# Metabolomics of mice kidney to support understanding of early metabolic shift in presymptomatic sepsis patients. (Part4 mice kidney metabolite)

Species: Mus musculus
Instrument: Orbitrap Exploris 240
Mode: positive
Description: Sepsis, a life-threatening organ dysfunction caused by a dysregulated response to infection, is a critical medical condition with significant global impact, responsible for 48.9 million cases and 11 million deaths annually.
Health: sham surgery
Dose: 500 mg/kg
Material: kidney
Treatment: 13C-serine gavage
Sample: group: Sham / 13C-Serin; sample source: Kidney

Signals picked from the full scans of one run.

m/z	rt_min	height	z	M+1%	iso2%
412.336	8.81	7.7e5	-	-	-
868.656	8.81	6.9e5	-	-	-
513.245	8.81	6.1e5	-	-	-
93.739	8.81	5.4e5	-	-	-
394.303	8.81	4.8e5	-	-	-
497.272	8.81	4.4e5	-	-	-
646.437	8.81	4.3e5	-	-	-
427.327	8.81	3.9e5	-	-	-
878.547	8.81	3.9e5	-	-	-
846.610	8.81	3.8e5	-	-	-
901.533	8.81	3.1e5	-	-	-
210.667	8.81	2.5e5	-	-	-
128.071	8.81	2.0e5	-	-	-
629.554	8.81	1.9e5	-	-	-
177.993	8.81	1.8e5	-	-	-
413.321	8.82	8.6e5	-	-	-
213.149	8.82	8.6e5	-	-	-
203.086	8.82	8.3e5	-	-	-
657.427	8.82	7.0e5	2	84	-
267.172	8.82	6.4e5	-	-	-
581.233	8.82	5.6e5	-	-	-
474.354	8.82	5.6e5	-	-	-
635.152	8.82	3.4e5	-	-	-
179.064	8.82	2.7e5	-	-	-
336.931	8.82	2.2e5	-	-	-
131.961	8.82	1.6e5	-	-	-
119.959	8.82	1.5e5	-	-	-
503.821	8.82	1.5e5	-	-	-
215.093	8.82	1.4e5	-	-	-
172.152	8.82	1.3e5	-	-	-
316.321	8.83	5.8e5	-	-	-
601.385	8.83	2.0e5	-	-	-
118.979	8.83	2.0e5	-	-	-
228.232	8.83	1.2e5	-	-	-
366.285	8.84	8.1e5	-	-	-
349.259	8.84	7.8e5	-	-	-
248.258	8.84	5.5e5	-	-	-
482.378	8.84	3.0e5	-	-	-
485.811	8.84	2.0e5	-	-	-
548.453	8.84	1.6e5	-	-	-
387.214	8.86	7.1e5	-	-	-
310.201	8.86	3.4e5	-	-	-
239.070	8.86	3.2e5	-	-	-
380.300	8.86	2.7e5	-	-	-
265.216	8.87	5.2e5	-	-	-
351.099	8.87	2.7e5	-	-	-
87.077	8.87	2.1e5	-	-	-
227.201	8.87	1.8e5	-	-	-
195.138	8.87	1.1e5	-	-	-
267.195	8.87	9.4e4	-	-	-
195.102	8.88	4.8e5	-	-	-
223.097	8.88	3.9e5	-	-	-
177.091	8.88	2.2e5	-	-	-
181.050	8.88	2.0e5	-	-	-
226.141	8.88	1.4e5	-	-	-
120.102	8.88	1.1e5	-	-	-
266.209	8.89	1.2e6	1	17	-
269.248	8.89	4.6e5	-	-	-
332.293	8.89	3.5e5	-	-	-
179.107	8.89	9.6e4	-	-	-
309.119	8.90	2.3e5	-	-	-
250.178	8.90	1.3e5	-	-	-
326.146	8.90	1.1e5	-	-	-
200.173	8.90	1.0e5	-	-	-
267.268	8.90	9.4e4	-	-	-
445.276	8.91	1.9e5	-	-	-
251.128	8.91	1.7e5	-	-	-
383.204	8.92	8.0e5	-	-	-
129.055	8.92	6.3e5	-	-	-
378.249	8.92	2.7e5	-	-	-
143.070	8.92	2.6e5	-	-	-
374.327	8.92	1.7e5	-	-	-
213.185	8.92	1.1e5	-	-	-
223.064	8.93	1.2e6	-	-	-
167.055	8.93	7.9e5	-	-	-
371.101	8.93	7.2e5	1	25	-
299.062	8.93	4.1e5	-	-	-
281.173	8.93	4.1e5	-	-	-
203.128	8.93	3.7e5	-	-	-
411.094	8.93	3.2e5	-	-	-
163.061	8.93	2.1e5	-	-	-
111.044	8.93	1.9e5	-	-	-
298.082	8.95	5.1e5	-	-	-
299.079	8.95	4.0e5	-	-	-
149.045	8.95	3.3e5	-	-	-
181.071	8.95	2.4e5	-	-	-
224.063	8.95	1.7e5	-	-	-
330.210	8.95	1.7e5	-	-	-
335.165	8.95	1.1e5	-	-	-
427.267	8.95	9.9e4	-	-	-
158.154	8.95	9.3e4	-	-	-
503.822	8.96	9.2e4	-	-	-
310.201	8.97	1.7e5	-	-	-
176.972	8.97	1.2e5	-	-	-
263.889	8.97	1.2e5	-	-	-
317.115	8.98	4.8e5	-	-	-
181.050	8.98	4.4e5	-	-	-
579.293	8.98	2.2e5	-	-	-
207.174	8.98	1.7e5	-	-	-
233.211	8.99	4.7e5	-	-	-
381.298	8.99	3.6e5	-	-	-
359.291	8.99	2.8e5	-	-	-
251.186	8.99	1.3e5	-	-	-
88.112	8.99	1.2e5	-	-	-
237.185	8.99	1.1e5	-	-	-
413.267	8.99	1.0e5	-	-	-
129.055	9.00	4.0e5	-	-	-
217.143	9.00	2.6e5	-	-	-
332.331	9.00	2.5e5	-	-	-
698.264	9.00	2.3e5	-	-	-
685.436	9.00	2.0e5	-	-	-
361.327	9.00	1.5e5	-	-	-
633.507	9.00	1.4e5	-	-	-
378.813	9.00	1.2e5	-	-	-
277.237	9.01	2.6e5	-	-	-
683.294	9.01	1.7e5	-	-	-
309.204	9.01	1.6e5	-	-	-
173.078	9.01	1.5e5	-	-	-
269.211	9.01	1.2e5	-	-	-
100.112	9.01	1.0e5	-	-	-
399.235	9.02	6.6e5	1	20	-
359.243	9.02	3.0e5	-	-	-
222.112	9.02	1.6e5	-	-	-
231.159	9.02	1.4e5	-	-	-
415.211	9.02	1.1e5	-	-	-
217.068	9.02	1.1e5	-	-	-
293.209	9.03	2.1e5	-	-	-
123.092	9.03	1.5e5	-	-	-
267.925	9.03	1.2e5	-	-	-
199.126	9.03	9.9e4	-	-	-
285.242	9.04	8.2e5	-	-	-
355.215	9.04	3.4e5	-	-	-
399.179	9.04	2.5e5	-	-	-
251.000	9.04	1.9e5	-	-	-
130.963	9.04	1.8e5	-	-	-
332.161	9.04	1.6e5	-	-	-
251.070	9.04	1.6e5	-	-	-
313.274	9.04	1.5e5	-	-	-
298.877	9.04	1.4e5	-	-	-
90.091	9.04	1.2e5	-	-	-
275.222	9.05	7.2e5	-	-	-
292.285	9.05	5.8e5	-	-	-
275.258	9.05	5.8e5	-	-	-
183.174	9.05	2.4e5	-	-	-
659.482	9.05	2.4e5	-	-	-
192.972	9.05	1.8e5	-	-	-
253.216	9.05	1.6e5	-	-	-
163.112	9.07	2.9e5	-	-	-
256.263	9.07	1.8e5	-	-	-
447.347	9.07	1.6e5	-	-	-
227.164	9.07	1.3e5	-	-	-
410.292	9.07	1.2e5	-	-	-
392.281	9.08	5.7e5	-	-	-
357.245	9.08	4.7e5	-	-	-
415.247	9.08	2.9e5	-	-	-
406.297	9.08	2.7e5	-	-	-
87.084	9.08	2.4e5	-	-	-
411.253	9.08	1.8e5	-	-	-
81.070	9.08	1.6e5	-	-	-
196.170	9.08	1.5e5	-	-	-
444.808	9.08	1.3e5	-	-	-
719.492	9.09	7.2e5	1	56	-
397.237	9.09	6.2e5	-	-	-
375.254	9.09	2.9e5	-	-	-
95.085	9.09	1.9e5	-	-	-
288.225	9.09	1.7e5	-	-	-
131.070	9.09	1.5e5	-	-	-
331.002	9.09	1.5e5	-	-	-
460.780	9.09	1.4e5	-	-	-
123.117	9.10	1.4e5	-	-	-
84.081	9.10	1.4e5	-	-	-
217.106	9.10	1.3e5	-	-	-
321.167	9.11	6.3e5	-	-	-
100.076	9.11	1.7e5	-	-	-
790.921	9.11	1.7e5	-	-	-
790.315	9.11	1.6e5	-	-	-
83.085	9.11	1.5e5	-	-	-
186.149	9.11	1.2e5	-	-	-
297.082	9.12	5.4e5	-	-	-
788.426	9.12	2.9e5	-	-	-
945.109	9.12	2.4e5	-	-	-
835.802	9.12	2.1e5	-	-	-
837.679	9.12	1.6e5	-	-	-
102.091	9.12	1.4e5	-	-	-
200.201	9.13	1.1e6	-	-	-
363.320	9.14	5.9e5	-	-	-
421.323	9.14	5.8e5	-	-	-
708.435	9.14	2.0e5	-	-	-
388.254	9.14	1.3e5	-	-	-
945.651	9.15	2.0e5	-	-	-
83.060	9.15	1.7e5	-	-	-
423.242	9.16	4.8e5	-	-	-
675.415	9.16	3.8e5	-	-	-
467.205	9.16	3.6e5	-	-	-
748.824	9.16	3.4e5	-	-	-
445.224	9.16	2.5e5	-	-	-
676.606	9.16	2.0e5	-	-	-
278.888	9.16	1.7e5	-	-	-
660.487	9.16	1.6e5	-	-	-
421.223	9.18	9.2e5	-	-	-
416.268	9.18	8.9e5	-	-	-
319.284	9.18	7.8e5	-	-	-
247.227	9.18	7.8e5	-	-	-
459.179	9.18	7.1e5	-	-	-
945.376	9.18	6.8e5	-	-	-
793.588	9.18	2.2e5	-	-	-
790.978	9.19	5.0e5	-	-	-
709.635	9.19	5.0e5	-	-	-
790.757	9.19	4.0e5	2	99	-
745.771	9.19	3.2e5	-	-	-
946.642	9.19	2.1e5	-	-	-
226.951	9.19	1.7e5	-	-	-
709.435	9.20	1.2e6	-	-	-
749.348	9.20	6.1e5	-	-	-
711.634	9.20	4.6e5	-	-	-
255.232	9.20	3.4e5	-	-	-
837.860	9.20	3.3e5	-	-	-
788.926	9.20	2.8e5	-	-	-
685.436	9.20	2.4e5	-	-	-
387.274	9.20	2.3e5	-	-	-
790.541	9.20	2.1e5	-	-	-
291.253	9.21	1.1e6	-	-	-
709.485	9.21	1.1e6	1	53	-
709.536	9.21	8.2e5	-	-	-
308.280	9.21	6.2e5	-	-	-
675.510	9.21	6.0e5	-	-	-
352.306	9.21	4.9e5	-	-	-
789.093	9.21	4.9e5	3	93	-
326.378	9.21	3.7e5	-	-	-
838.154	9.21	3.0e5	-	-	-
484.385	9.21	2.7e5	-	-	-
750.506	9.21	2.7e5	-	-	-
698.265	9.21	2.6e5	-	-	-
750.609	9.21	2.3e5	-	-	-
528.411	9.21	2.3e5	-	-	-
87.084	9.21	2.0e5	-	-	-
747.615	9.22	1.1e6	1	25	-
335.279	9.22	5.7e5	-	-	-
396.332	9.22	4.2e5	-	-	-
792.591	9.22	3.5e5	-	-	-
440.358	9.22	3.3e5	-	-	-
790.812	9.22	3.2e5	-	-	-
748.772	9.22	3.1e5	-	-	-
837.386	9.22	3.1e5	-	-	-
675.606	9.23	1.0e6	-	-	-
791.034	9.23	6.5e5	1	54	-
675.367	9.23	6.1e5	3	126	-
749.401	9.23	5.5e5	-	-	-
837.448	9.23	5.0e5	-	-	-
712.032	9.23	4.1e5	-	-	-
788.371	9.23	3.9e5	-	-	-
710.585	9.23	3.8e5	-	-	-
837.329	9.23	3.6e5	-	-	-
749.036	9.23	3.5e5	-	-	-
887.602	9.23	3.1e5	-	-	-
834.451	9.24	1.2e6	1	59	-
709.135	9.24	1.0e6	-	-	-
746.826	9.24	9.2e5	1	62	-
790.924	9.24	7.4e5	-	-	-
710.534	9.24	7.3e5	-	-	-
833.980	9.24	6.2e5	-	-	-
747.931	9.24	5.5e5	-	-	-
787.648	9.24	5.0e5	-	-	-
749.296	9.24	4.8e5	-	-	-
834.747	9.24	4.6e5	-	-	-
749.244	9.24	4.3e5	-	-	-
887.790	9.24	4.0e5	-	-	-
833.389	9.24	3.8e5	-	-	-
711.831	9.24	3.8e5	-	-	-
945.176	9.24	3.5e5	3	240	-
946.842	9.24	3.4e5	-	-	-
886.478	9.25	1.1e6	-	-	-
886.416	9.25	1.1e6	1	38	-
886.229	9.25	1.1e6	-	-	-
945.243	9.25	9.7e5	-	-	-
886.540	9.25	8.1e5	1	48	-
886.166	9.25	7.7e5	2	83	-
945.309	9.25	7.0e5	-	-	-
746.299	9.25	6.8e5	-	-	-
789.370	9.25	6.2e5	1	58	-
834.569	9.25	6.1e5	-	-	-
746.930	9.25	5.8e5	-	-	-
675.746	9.25	5.3e5	-	-	-
678.077	9.25	4.8e5	-	-	-
751.610	9.25	4.1e5	-	-	-
708.483	9.25	3.7e5	-	-	-
837.269	9.25	3.3e5	-	-	-
750.768	9.25	2.6e5	-	-	-
745.824	9.25	2.2e5	-	-	-
487.232	9.26	1.1e6	-	-	-
465.249	9.26	1.0e6	-	-	-
788.317	9.26	8.8e5	-	-	-
789.315	9.26	8.0e5	-	-	-
746.983	9.26	7.8e5	-	-	-
834.039	9.26	7.2e5	-	-	-
834.628	9.26	6.4e5	-	-	-
749.455	9.26	6.2e5	-	-	-
363.311	9.26	6.2e5	-	-	-
835.571	9.26	6.2e5	-	-	-
109.101	9.26	5.7e5	-	-	-
749.191	9.26	4.8e5	-	-	-
749.088	9.26	4.8e5	-	-	-
835.685	9.26	4.6e5	-	-	-
95.085	9.26	4.6e5	-	-	-
945.711	9.26	4.5e5	-	-	-
945.110	9.26	4.4e5	3	170	-
794.033	9.26	4.3e5	-	-	-
837.740	9.26	4.2e5	-	-	-
323.200	9.26	4.0e5	-	-	-
503.206	9.26	3.9e5	-	-	-
838.919	9.26	3.7e5	-	-	-
415.210	9.26	3.7e5	-	-	-
306.264	9.26	3.6e5	-	-	-
790.483	9.26	3.5e5	-	-	-
745.666	9.26	3.4e5	-	-	-
837.211	9.26	3.2e5	-	-	-
385.293	9.26	3.1e5	-	-	-
791.203	9.26	3.0e5	-	-	-
788.428	9.26	3.0e5	-	-	-
841.092	9.26	2.2e5	-	-	-
787.760	9.27	1.2e6	2	109	-
709.585	9.27	1.1e6	-	-	-
834.511	9.27	1.0e6	1	79	-
747.773	9.27	9.9e5	-	-	-
749.559	9.27	8.2e5	1	53	-
675.463	9.27	7.6e5	3	82	-
835.627	9.27	7.5e5	-	-	-
945.576	9.27	7.4e5	1	43	-
791.144	9.27	7.0e5	1	39	-
710.336	9.27	6.8e5	-	-	-
747.983	9.27	6.8e5	-	-	-
787.705	9.27	6.6e5	-	-	-
710.384	9.27	6.4e5	-	-	-
318.244	9.27	5.8e5	-	-	-
886.729	9.27	5.5e5	-	-	-
835.745	9.27	5.4e5	-	-	-
710.434	9.27	5.3e5	-	-	-
310.238	9.27	5.2e5	-	-	-
711.930	9.27	4.9e5	-	-	-
889.661	9.27	4.3e5	-	-	-
301.218	9.27	4.3e5	-	-	-
787.036	9.27	3.6e5	-	-	-
713.129	9.27	3.6e5	-	-	-
838.860	9.27	3.5e5	-	-	-
745.773	9.27	3.5e5	-	-	-
787.261	9.27	3.4e5	-	-	-
834.742	9.27	2.8e5	-	-	-
713.180	9.27	2.5e5	-	-	-
833.923	9.27	2.5e5	-	-	-
708.632	9.27	2.5e5	-	-	-
746.352	9.29	1.0e6	-	-	-
789.148	9.29	7.9e5	-	-	-
749.506	9.29	7.6e5	-	-	-
886.104	9.29	6.8e5	2	150	-
745.610	9.29	5.8e5	-	-	-
709.035	9.29	5.5e5	-	-	-
712.081	9.29	5.4e5	-	-	-
708.986	9.29	4.0e5	-	-	-
790.588	9.29	2.9e5	-	-	-
790.756	9.29	2.9e5	3	160	-
637.469	9.29	2.8e5	-	-	-
83.085	9.29	2.6e5	-	-	-
268.227	9.30	1.1e6	-	-	-
886.354	9.30	9.6e5	-	-	-
191.179	9.30	8.7e5	-	-	-
675.653	9.30	7.7e5	-	-	-
789.483	9.30	4.1e5	-	-	-
790.867	9.30	3.6e5	-	-	-
233.190	9.30	3.2e5	-	-	-
655.513	9.30	2.9e5	-	-	-
746.879	9.31	5.0e5	-	-	-
747.563	9.31	4.9e5	-	-	-
837.564	9.31	4.6e5	-	-	-
745.720	9.31	4.1e5	-	-	-
887.478	9.31	3.9e5	-	-	-
837.505	9.31	3.2e5	-	-	-
946.774	9.31	2.7e5	-	-	-
373.306	9.32	5.7e5	-	-	-
887.853	9.32	3.7e5	-	-	-
834.688	9.32	3.0e5	-	-	-
792.592	9.33	3.0e5	-	-	-
675.367	9.33	3.0e5	-	-	-
429.319	9.34	5.7e5	-	-	-
531.258	9.34	5.4e5	-	-	-
675.748	9.34	2.6e5	-	-	-
838.974	9.34	2.2e5	-	-	-
787.094	9.35	2.9e5	-	-	-
298.877	9.35	1.4e5	-	-	-
645.467	9.35	1.2e5	-	-	-
387.274	9.36	6.4e5	1	21	-
709.085	9.36	6.0e5	-	-	-
748.771	9.36	2.4e5	-	-	-
281.247	9.36	1.3e5	-	-	-
352.306	9.36	1.2e5	-	-	-
747.878	9.37	4.4e5	-	-	-
355.285	9.37	1.9e5	-	-	-
390.358	9.41	1.1e6	1	24	-
473.345	9.41	3.1e5	-	-	-
271.227	9.41	2.2e5	-	-	-
199.180	9.41	2.0e5	-	-	-
